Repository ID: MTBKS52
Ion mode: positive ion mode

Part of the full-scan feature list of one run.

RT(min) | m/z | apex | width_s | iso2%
11.66 | 478.282 | 7.0e1 | 7 | -
11.66 | 145.945 | 1.5e1 | 10 | -
11.66 | 156.984 | 1.5e1 | 6 | -
11.69 | 100.008 | 1.5e1 | 3 | -
11.69 | 140.988 | 2.3e1 | 4 | -
11.72 | 241.877 | 2.3e1 | 8 | -
11.73 | 527.224 | 1.2e1 | 9 | -
11.75 | 186.952 | 4.1e1 | 3 | -
11.76 | 141.960 | 6.5e1 | 14 | -
11.76 | 522.299 | 3.7e1 | 4 | -
11.77 | 529.241 | 1.5e1 | 8 | -
11.78 | 184.982 | 3.9e1 | 7 | -
11.78 | 337.254 | 1.8e1 | 6 | -
11.79 | 139.986 | 5.1e1 | 15 | -
11.80 | 117.955 | 1.5e1 | 8 | -
11.81 | 101.068 | 1.8e1 | 15 | -
11.83 | 269.197 | 1.7e1 | 6 | -
11.84 | 353.260 | 3.4e1 | 8 | -
11.86 | 241.885 | 2.4e1 | 3 | -
11.86 | 528.390 | 1.9e1 | 4 | -
11.86 | 446.301 | 1.2e1 | 4 | -
11.87 | 313.229 | 5.7e1 | 6 | -
11.88 | 141.955 | 4.8e1 | 5 | -
11.90 | 459.324 | 1.5e1 | 6 | -
11.91 | 440.351 | 3.3e1 | 3 | -
11.91 | 113.962 | 5.1e1 | 16 | -
11.91 | 115.965 | 3.0e1 | 7 | -
11.91 | 423.320 | 1.8e1 | 5 | -
11.93 | 335.265 | 6.1e1 | 14 | -
11.93 | 446.305 | 1.4e1 | 4 | -
11.95 | 379.298 | 3.0e1 | 13 | -
11.96 | 143.956 | 4.1e1 | 22 | -
11.97 | 454.267 | 1.6e1 | 7 | -
11.97 | 322.290 | 1.2e1 | 5 | -
11.97 | 352.291 | 1.2e1 | 5 | -
11.98 | 128.949 | 2.5e1 | 14 | -
11.98 | 269.200 | 2.0e1 | 5 | -
11.99 | 440.348 | 3.1e1 | 6 | -
11.99 | 380.313 | 2.0e1 | 7 | -
11.99 | 498.378 | 1.9e1 | 8 | -
12.00 | 313.226 | 6.0e1 | 11 | -
12.00 | 396.324 | 3.0e1 | 6 | -
12.01 | 156.981 | 1.4e1 | 5 | -
12.02 | 139.987 | 4.7e1 | 7 | -
12.02 | 241.881 | 2.1e1 | 7 | -
12.02 | 423.323 | 2.0e1 | 6 | -
12.02 | 140.992 | 3.4e1 | 11 | -
12.02 | 489.328 | 2.7e1 | 4 | -
12.02 | 336.285 | 1.7e1 | 6 | -
12.02 | 291.246 | 1.6e1 | 7 | -
12.03 | 165.978 | 1.8e1 | 13 | -
12.04 | 371.267 | 3.3e1 | 9 | -
12.04 | 454.278 | 2.2e1 | 5 | -
12.04 | 100.010 | 1.7e1 | 13 | -
12.05 | 366.305 | 1.9e1 | 4 | -
12.06 | 113.964 | 4.4e1 | 3 | -
12.06 | 182.963 | 3.8e1 | 6 | -
12.07 | 258.880 | 1.2e1 | 4 | -
12.08 | 145.955 | 1.4e1 | 5 | -
12.09 | 484.370 | 3.4e1 | 5 | -
12.09 | 100.007 | 1.5e1 | 7 | -
12.10 | 415.291 | 4.1e1 | 13 | -
12.10 | 186.953 | 2.8e1 | 4 | -
12.10 | 112.514 | 2.7e1 | 11 | -
12.11 | 141.959 | 6.5e1 | 10 | -
12.11 | 158.958 | 6.2e1 | 6 | -
12.11 | 522.346 | 1.6e1 | 4 | -
12.11 | 277.174 | 1.2e1 | 4 | -
12.12 | 371.267 | 4.3e1 | 7 | -
12.12 | 440.341 | 3.5e1 | 12 | -
12.13 | 156.987 | 1.5e1 | 3 | -
12.13 | 291.237 | 2.1e1 | 7 | -
12.13 | 125.969 | 1.3e1 | 7 | -
12.14 | 489.318 | 2.8e1 | 7 | -
12.15 | 379.294 | 2.4e1 | 6 | -
12.15 | 410.339 | 2.4e1 | 5 | -
12.15 | 241.879 | 1.5e1 | 3 | -
12.16 | 484.379 | 2.6e1 | 6 | -
12.17 | 139.984 | 6.0e1 | 25 | -
12.17 | 528.401 | 1.5e1 | 5 | -
12.17 | 142.984 | 1.4e1 | 5 | -
12.17 | 111.977 | 1.4e1 | 5 | -
12.18 | 433.224 | 1.2e1 | 8 | -
12.19 | 156.979 | 1.3e1 | 4 | -
12.19 | 496.326 | 7.1e1 | 11 | -
12.19 | 137.960 | 1.7e1 | 8 | -
12.19 | 140.946 | 1.4e1 | 4 | -
12.22 | 313.230 | 6.8e1 | 12 | -
12.22 | 533.352 | 1.4e1 | 3 | -
12.23 | 110.015 | 4.5e1 | 49 | -
12.23 | 145.950 | 2.4e1 | 4 | -
12.24 | 522.345 | 2.0e1 | 3 | -
12.24 | 445.302 | 6.1e1 | 11 | -
12.24 | 182.963 | 3.7e1 | 4 | -
12.24 | 379.297 | 3.3e1 | 8 | -
12.24 | 140.952 | 1.3e1 | 5 | -
12.25 | 335.260 | 7.5e1 | 6 | -
12.26 | 184.980 | 5.0e1 | 14 | -
12.26 | 115.964 | 2.9e1 | 3 | -
12.28 | 143.960 | 4.4e1 | 4 | -
